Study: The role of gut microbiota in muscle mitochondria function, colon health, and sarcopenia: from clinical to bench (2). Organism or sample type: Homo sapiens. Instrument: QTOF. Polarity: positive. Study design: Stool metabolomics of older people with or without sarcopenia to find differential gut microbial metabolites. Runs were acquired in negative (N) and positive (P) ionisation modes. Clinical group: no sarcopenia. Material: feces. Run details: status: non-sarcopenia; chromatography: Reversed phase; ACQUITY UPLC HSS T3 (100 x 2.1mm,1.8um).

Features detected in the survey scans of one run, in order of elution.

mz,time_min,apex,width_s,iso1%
624.8,4.37,6.1e2,2,-
765.9,4.37,6.0e2,8,-
83.1,4.37,5.6e2,7,-
970.1,4.37,4.7e2,3,-
619.8,4.37,4.6e2,2,-
729.9,4.37,4.3e2,3,-
625.4,4.37,3.9e2,2,-
968.1,4.37,3.6e2,2,-
343.1,4.37,3.4e2,3,-
484.3,4.38,6.2e2,4,-
101.1,4.38,5.0e2,9,-
967.6,4.38,4.4e2,2,-
201.1,4.38,4.0e2,7,-
337.2,4.38,3.4e2,8,-
164.1,4.39,8.8e2,4,-
992.6,4.40,4.5e2,2,-
448.3,4.41,1.1e3,3,-
743.9,4.41,8.5e2,4,-
749.4,4.41,6.0e2,7,-
787.4,4.41,4.9e2,7,-
992.1,4.41,4.0e2,2,-
211.1,4.41,3.8e2,4,-
990.1,4.41,3.6e2,3,-
743.4,4.42,1.1e3,8,37
748.9,4.42,8.4e2,8,-
641.4,4.42,6.8e2,3,-
646.9,4.42,6.4e2,2,-
269.1,4.42,4.4e2,2,-
989.6,4.42,4.1e2,2,-
297.2,4.42,4.0e2,18,-
751.4,4.42,3.9e2,7,-
1011.6,4.42,5.2e2,2,-
1014.1,4.42,4.1e2,2,-
94.0,4.42,3.4e2,9,-
1014.6,4.43,4.3e2,3,-
455.2,4.43,3.9e2,2,-
164.1,4.44,1.7e3,2,-
339.2,4.44,1.6e3,3,-
377.1,4.44,5.4e2,2,-
765.4,4.45,8.1e2,8,-
